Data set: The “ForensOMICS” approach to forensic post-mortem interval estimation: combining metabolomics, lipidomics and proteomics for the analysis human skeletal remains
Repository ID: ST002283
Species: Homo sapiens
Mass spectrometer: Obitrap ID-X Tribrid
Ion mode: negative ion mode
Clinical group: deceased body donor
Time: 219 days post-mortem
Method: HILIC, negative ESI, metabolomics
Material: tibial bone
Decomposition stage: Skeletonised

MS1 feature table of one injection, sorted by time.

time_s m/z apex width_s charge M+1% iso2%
260 588.464 4.4e5 7 1 37 12
260 802.567 3.2e5 8 1 49 15
260 439.413 2.0e5 9 1 34 -
262 489.429 5.7e5 7 1 36 7
264 651.493 3.2e5 6 1 44 10
272 693.468 3.4e5 8 1 37 11
272 397.367 2.1e5 23 1 33 -
274 575.432 8.5e5 5 1 36 8
274 368.081 2.3e5 15 1 19 -
278 505.330 4.2e5 6 1 33 8
279 619.307 1.7e5 5 1 51 15
284 1079.652 3.3e5 7 1 99 83
284 1053.636 5.4e5 7 1 69 53
284 602.480 1.7e5 7 - - -
285 1063.664 2.5e5 7 1 64 19
289 1118.720 2.1e5 7 1 95 62
291 777.571 2.3e5 7 1 49 16
293 461.362 4.2e5 7 1 32 6
294 439.413 3.2e5 7 1 35 -
294 1101.635 1.8e5 6 1 69 59
294 727.512 1.7e5 6 1 47 44
295 753.527 4.0e5 8 1 67 43
295 737.540 2.6e5 6 1 48 13
296 763.556 6.5e5 8 1 51 15
296 877.533 2.1e5 8 1 62 26
297 637.429 1.8e5 6 1 39 11
298 1089.663 1.9e5 7 1 77 -
299 1067.652 6.2e5 9 1 68 51
299 1093.667 3.9e5 7 1 97 78
299 824.562 2.9e5 7 1 45 16
299 1077.681 2.8e5 10 - - -
299 1103.696 1.7e5 7 1 72 -
299 653.508 5.6e5 7 1 49 11
299 719.484 1.9e5 7 1 45 -
301 1078.684 2.0e5 9 1 27 -
305 707.484 2.5e5 7 1 47 19
306 614.479 1.9e5 6 1 31 -
308 751.556 1.1e6 8 1 50 12
308 891.548 8.2e5 11 1 62 -
308 741.527 6.4e5 9 1 46 38
308 794.561 5.4e5 10 - - -
308 845.558 5.2e5 11 1 53 16
308 865.532 3.7e5 8 1 73 25
308 819.543 2.1e5 8 1 55 10
310 777.571 2.7e6 11 1 50 15
310 767.543 1.5e6 10 1 61 42
310 795.564 2.4e5 13 1 27 -
310 744.525 2.4e5 8 1 39 -
310 893.552 2.0e5 11 1 24 -
310 816.582 2.0e5 10 1 55 -
310 1115.652 1.9e5 10 - - -
310 465.429 4.3e5 10 1 31 -
311 894.201 4.8e5 5 1 81 61
311 877.211 1.5e6 7 1 81 68
311 867.183 2.9e5 6 1 70 89
314 1049.718 4.6e5 7 1 68 22
314 566.476 3.2e5 6 - - -
314 1039.690 2.8e5 7 1 77 62
316 491.445 6.6e5 8 1 36 7
317 1023.703 3.6e5 7 1 64 18
317 1077.661 2.5e5 6 1 66 26
317 1013.674 2.2e5 6 1 59 48
318 1081.668 3.6e5 8 1 69 53
318 719.532 3.4e5 7 1 37 11
319 1091.695 1.7e5 8 1 76 -
320 803.587 2.6e5 9 - - -
322 621.434 3.6e5 6 1 40 29
322 804.587 1.9e5 11 - - -
323 611.397 4.0e5 7 1 36 14
324 791.587 5.6e6 8 1 50 13
324 781.558 2.7e6 8 1 61 43
324 765.572 2.1e6 6 1 49 13
324 905.564 1.6e6 9 1 62 22
324 755.543 1.0e6 6 1 50 39
324 808.577 9.5e5 8 1 47 13
324 859.574 7.9e5 9 1 57 -
324 879.548 6.2e5 6 1 57 21
324 830.598 3.6e5 8 - - -
324 833.558 3.3e5 7 1 47 12
324 745.580 1.7e5 8 1 49 -
326 831.601 2.0e5 8 - - -
329 749.542 2.4e5 6 1 48 18
330 561.453 4.3e5 5 1 37 6
330 628.495 1.9e5 6 1 40 12
334 817.602 4.7e5 7 1 53 15
334 639.529 3.4e5 6 1 46 8
334 807.574 2.6e5 6 - - -
334 519.403 1.7e5 6 1 35 9
338 721.500 2.2e5 8 1 40 10
339 558.427 3.7e5 6 1 41 33
339 585.446 2.7e5 6 1 39 10
340 568.456 6.1e5 6 1 38 8
341 660.458 4.9e5 7 1 42 12
341 753.526 2.1e5 6 1 42 -
342 588.482 4.2e5 6 1 39 8
342 686.473 3.2e5 8 1 43 14
342 578.453 2.6e5 6 1 36 32
347 572.429 2.3e6 6 1 39 8
349 909.575 2.9e5 9 1 58 18
350 835.530 2.7e5 6 1 52 -
353 733.547 4.3e5 6 1 51 11
353 575.469 2.1e5 6 1 39 10
354 1081.667 2.5e5 7 1 67 67
354 643.440 1.7e5 6 1 28 16
360 805.604 3.0e5 7 1 52 16
360 674.474 2.7e5 7 1 39 11
360 795.573 1.8e5 7 1 56 45
361 582.471 1.8e5 6 1 44 16
363 791.587 7.7e5 6 1 59 14
363 763.558 5.0e5 6 - - -
363 781.558 4.6e5 7 1 51 39
363 905.563 2.2e5 8 1 65 28
365 764.562 2.3e5 6 - - -
365 765.570 2.2e5 6 - - -
366 747.515 6.5e5 7 1 42 11
367 773.530 4.4e5 7 1 45 14
368 467.445 1.5e6 6 1 33 7
368 1095.683 2.7e5 8 1 62 -
368 849.546 1.8e5 8 1 50 -
369 951.230 1.6e6 6 1 90 80
369 968.220 4.1e5 5 1 83 76
369 941.201 3.1e5 5 1 90 -
370 943.199 3.8e5 5 1 59 37
371 609.518 1.7e5 5 1 40 -
372 540.461 1.8e5 6 1 36 -
375 662.474 3.3e5 6 1 37 10
377 570.471 2.2e5 6 1 43 -
377 560.443 1.8e5 5 - - -
377 795.574 2.1e6 8 1 56 45
377 844.613 2.6e5 8 1 51 19
378 805.603 4.0e6 8 1 52 15
378 919.579 1.0e6 8 1 63 25
378 873.589 6.4e5 7 1 56 16
378 822.593 4.9e5 9 1 59 17
378 752.529 1.9e5 8 1 51 16
379 772.555 1.3e6 6 1 48 13
379 779.587 5.6e5 7 1 51 13
379 769.558 2.8e5 8 - - -
379 762.526 2.7e5 7 1 50 37
379 840.541 2.0e5 6 1 45 10
381 459.346 3.4e5 6 1 35 5
381 991.577 2.1e5 6 1 59 20
382 923.590 1.1e6 6 1 50 19
382 493.460 1.1e6 9 1 35 7
382 635.450 2.0e5 6 1 43 8
383 837.546 2.0e5 11 1 49 16
385 586.502 2.9e5 5 1 39 10
386 1173.756 8.5e5 5 1 79 -
387 883.536 2.7e5 6 1 49 18
387 747.563 4.6e6 6 1 45 12
387 815.550 6.4e5 6 1 51 13
390 836.608 8.2e5 7 1 50 -
390 1175.769 5.5e5 7 1 85 36
391 819.618 8.5e6 6 1 52 15
391 809.590 3.4e6 7 1 54 44
391 858.629 4.8e5 7 1 53 17
391 773.611 3.1e5 5 1 53 15
391 519.476 2.1e5 23 1 38 8
392 887.605 1.0e6 6 1 55 17
392 933.595 1.3e6 7 1 65 26
392 793.603 8.8e5 6 1 54 15
393 783.574 4.1e5 6 1 52 44
394 623.534 4.4e5 6 1 40 10
399 845.633 2.3e5 7 1 56 15
403 688.489 8.4e5 7 1 45 11
403 660.529 2.6e5 6 1 42 13
403 696.506 2.0e5 6 1 45 35
405 714.504 7.2e5 6 1 43 11
405 571.467 3.9e5 5 1 39 -
405 668.454 2.8e5 5 1 48 14
406 554.476 1.2e6 5 1 37 -
406 705.552 9.2e5 6 1 47 10
406 544.448 5.9e5 5 1 38 34
406 596.487 3.5e5 5 - - -
406 586.458 2.0e5 5 1 42 26
408 600.518 5.8e5 6 1 38 8
408 590.489 3.5e5 6 1 43 30
408 744.560 2.6e5 7 1 52 19
408 574.458 2.0e5 5 1 37 23
409 616.513 4.2e5 6 1 62 24
409 584.487 3.3e5 5 1 38 9
409 606.484 2.3e5 6 1 36 37
409 749.578 5.9e5 6 1 45 12
411 937.606 1.1e6 7 1 55 18
411 1005.593 2.1e5 7 1 59 18
413 580.492 4.9e5 6 1 40 8
413 570.463 2.5e5 6 - - -
413 593.440 1.9e5 5 1 36 11
413 623.534 5.9e5 5 1 48 12
413 918.667 2.9e5 5 1 58 22
413 607.539 1.8e5 6 1 50 10
416 962.692 1.7e5 6 1 54 21
417 1025.248 1.5e6 5 1 88 83
417 1015.219 2.9e5 5 1 92 109
418 1042.238 2.8e5 6 1 92 92
418 618.471 2.6e5 5 1 42 11
418 649.550 2.4e5 6 - - -
419 761.578 4.3e5 6 1 52 -
421 851.561 1.2e6 6 1 52 15
421 702.505 3.3e5 7 1 47 11
421 919.548 1.8e5 6 1 48 17
425 674.545 1.8e5 6 1 55 13
425 612.518 2.1e5 7 1 41 11
425 600.474 1.9e5 6 1 42 17
425 494.358 1.7e5 14 - - -
426 610.502 3.1e5 5 1 42 -
426 641.373 2.7e5 58 1 57 25
427 491.357 6.9e6 59 - - -
427 658.397 6.0e5 56 1 54 -
427 633.555 4.0e5 6 1 44 10
427 556.492 2.2e5 5 1 39 -
427 643.549 1.9e5 5 1 46 11
427 632.498 4.6e5 7 1 38 -
429 492.360 2.6e6 58 1 21 -
429 616.350 3.0e5 57 - - -
429 569.334 1.8e5 14 1 44 17
429 600.518 2.7e5 11 1 39 10
432 685.526 1.7e5 7 1 45 20
432 591.460 4.4e6 6 1 40 9
432 659.570 2.2e5 6 1 48 11
433 581.432 1.2e6 5 1 40 32
433 585.429 4.6e5 5 1 45 11
433 608.451 4.4e5 5 1 38 10
433 659.448 2.1e5 6 1 38 13
435 706.488 7.7e5 6 1 46 11
435 495.476 3.7e6 6 1 36 6
435 563.463 3.7e5 6 1 42 10
436 558.463 6.5e5 5 1 37 29
437 568.492 1.2e6 5 1 41 9
437 585.482 3.6e5 5 1 36 7
437 682.469 2.3e5 5 1 46 22
437 614.534 4.4e5 6 1 41 -
437 604.505 2.2e5 6 1 40 -
438 833.634 2.5e5 7 1 53 -
438 598.503 1.2e6 5 1 41 -
438 588.474 7.0e5 5 1 49 38
438 607.455 4.2e5 5 - - -
438 615.492 2.8e5 5 1 48 -
438 648.482 2.8e5 6 1 41 -
438 865.578 1.8e5 11 1 65 19
439 951.621 2.4e5 6 1 59 25
439 807.619 2.2e5 8 - - -
440 800.586 4.3e5 6 1 57 16
441 702.505 7.2e5 6 1 44 12
442 803.622 2.4e5 5 1 53 -
443 728.519 2.4e5 8 1 49 12
444 580.492 2.5e5 6 1 44 -
446 614.534 4.8e5 6 1 33 10
446 604.505 2.3e5 7 1 51 43
447 521.492 1.5e6 12 1 36 8
448 804.573 1.0e6 6 1 46 13
448 775.594 7.6e5 6 1 48 11
448 872.559 1.7e5 6 1 59 16
449 847.649 4.3e5 6 1 60 18
449 837.620 2.6e5 6 - - -
450 605.476 1.8e5 5 1 38 12
451 664.526 2.8e5 6 1 42 11
451 583.413 2.0e5 5 1 42 8
451 830.588 8.4e5 10 1 53 15
451 519.403 2.6e5 5 1 36 11
452 821.634 3.2e5 5 1 43 13
453 547.507 2.8e5 20 - - -
454 689.557 7.9e5 6 1 44 9
454 690.505 1.9e5 5 1 34 -
455 687.542 2.3e5 6 1 53 -
456 1099.267 1.2e6 5 1 108 103
456 742.536 6.1e5 6 1 49 13
456 1091.237 3.0e5 5 1 72 57
456 1090.239 2.3e5 5 - - -
456 1116.256 2.1e5 4 1 98 101
456 1089.238 2.1e5 5 - - -
458 716.521 7.5e5 6 1 44 11
459 946.697 2.2e5 5 1 57 25
462 707.591 4.0e5 5 1 47 12
462 609.555 2.1e5 6 1 48 10
464 582.507 1.2e7 5 1 39 8
464 572.479 5.3e6 6 1 37 32
464 599.498 2.2e6 6 1 38 8
464 696.485 1.4e6 6 1 56 16
464 650.495 7.3e5 6 1 42 10
464 621.519 3.3e5 6 1 36 10
464 965.637 2.1e5 7 1 56 -
464 1109.989 1.7e5 5 1 87 61
465 746.583 2.5e5 6 1 59 26
466 644.544 2.3e5 5 - - -
469 635.570 3.1e5 7 1 46 9
470 625.514 1.8e5 7 1 29 -
471 608.523 6.6e5 8 1 39 10
471 598.495 3.6e5 7 - - -
471 559.344 3.0e5 84 - - -
471 772.595 2.2e5 11 1 60 18
471 677.581 1.8e5 6 1 49 14
472 730.536 4.3e5 6 1 46 12
472 703.596 2.2e5 5 1 50 15
473 628.549 9.0e5 5 1 43 11
473 618.520 5.8e5 4 1 43 31
473 645.540 1.8e5 5 1 37 13
474 721.488 2.7e5 5 1 55 -
480 742.536 1.9e5 6 - - -
482 818.588 3.2e5 6 1 53 14
483 584.523 1.1e6 6 1 42 10
483 844.603 6.9e5 6 1 51 17
483 574.494 5.2e5 6 1 36 32
483 601.513 2.1e5 5 1 40 10
484 827.585 2.1e5 6 1 51 16
484 725.606 4.2e5 6 1 55 19
484 771.611 1.7e5 6 1 62 26
488 1173.285 6.9e5 5 1 116 -
489 1165.255 2.8e5 5 1 70 52
489 1163.256 1.9e5 5 1 108 -
490 586.495 6.6e5 6 1 43 35
490 596.523 1.3e6 6 1 37 9
490 613.513 2.8e5 6 1 38 -
491 730.537 2.4e5 5 1 37 12
492 756.551 3.2e5 5 1 45 15
492 831.653 2.0e5 5 1 42 17
493 584.523 1.3e6 5 1 37 8
493 601.513 2.4e5 5 - - -
493 770.567 2.1e5 5 1 47 12
493 574.494 5.8e5 5 1 37 31
493 626.534 2.0e5 9 - - -
494 591.494 2.1e5 6 1 39 10
494 523.507 1.9e6 6 1 35 7
494 563.339 5.5e5 5 1 49 20
494 609.344 2.7e5 6 1 52 22
495 599.316 2.4e5 5 1 51 48
497 598.495 2.9e5 5 1 38 -
497 832.604 2.4e5 6 1 42 12
497 608.523 5.1e5 6 1 42 -
498 610.538 5.0e5 6 1 46 12
498 803.625 4.0e5 6 1 49 -
498 575.538 2.7e5 11 1 43 9
498 600.510 2.5e5 6 - - -
499 473.398 5.6e5 5 1 35 8
500 640.549 2.3e5 5 1 46 15
500 598.539 1.7e5 5 1 34 -
500 855.656 4.1e5 6 1 61 19
501 549.523 4.9e5 14 1 40 10
502 771.611 1.9e5 8 - - -
503 725.606 9.0e5 6 1 49 13
504 829.641 2.9e5 6 1 48 17
504 731.438 2.7e5 79 - - -
504 992.712 2.2e5 5 1 69 23
507 694.596 4.0e5 5 1 51 15
507 684.567 2.5e5 5 1 51 37
508 739.622 7.5e5 8 1 50 13
508 730.436 4.6e5 82 - - -
513 674.462 2.4e5 4 1 50 12
514 610.539 2.9e6 8 1 43 25
514 600.510 1.4e6 7 1 41 26
514 627.529 5.4e5 9 1 32 -
514 724.516 2.8e5 8 1 58 -
514 732.552 2.5e5 5 1 50 13
514 678.526 2.1e5 8 1 42 -
515 602.528 1.8e5 5 1 40 57
515 858.619 1.9e6 5 1 50 14
515 926.606 3.2e5 5 1 64 17
517 743.580 2.2e5 13 - - -
518 843.656 4.2e5 5 1 53 15
518 652.549 2.1e5 6 1 63 -
519 645.616 2.8e5 5 1 47 11
520 636.554 5.6e5 5 1 43 10
521 626.526 2.8e5 6 - - -
521 725.605 2.9e5 16 1 46 -
521 771.611 2.5e5 5 1 53 16
521 624.554 1.8e5 5 1 43 -
521 817.640 1.7e5 5 1 60 17
522 1006.728 3.4e5 12 1 65 23
524 770.567 2.7e5 5 1 50 14
524 716.602 9.3e5 5 1 48 13
524 706.573 6.5e5 5 1 48 37
524 784.584 4.2e5 5 1 53 18
524 670.596 2.0e5 5 1 42 11
525 739.622 6.9e5 6 1 51 15
528 708.612 3.4e5 5 1 55 13
528 698.583 2.6e5 5 - - -
530 612.554 3.6e5 6 1 44 9
531 602.526 1.9e5 6 1 46 30
532 609.555 2.3e5 5 1 41 8
533 683.420 3.3e5 104 - - -
534 1020.744 3.7e5 10 1 65 21
535 684.423 1.8e5 103 - - -
536 739.622 1.9e5 5 1 46 16
537 698.591 4.8e5 5 1 49 16
537 688.562 2.8e5 4 1 41 38
538 624.554 2.2e5 7 1 47 -
538 857.671 1.9e6 6 1 54 16
538 925.659 4.0e5 5 1 52 15
538 993.645 1.7e5 5 1 47 17
539 612.554 3.3e5 5 1 41 9
540 636.555 3.5e5 7 1 43 -
540 870.664 2.2e5 5 1 52 16
541 899.643 2.5e5 5 1 45 16
542 831.656 1.2e6 5 1 49 17
544 577.554 2.4e5 12 - - -
544 551.538 5.0e5 5 1 36 10
544 772.483 4.1e5 106 1 67 -
545 730.617 1.1e6 5 1 48 13
545 720.589 7.1e5 5 1 45 40
545 684.611 2.1e5 5 1 44 14
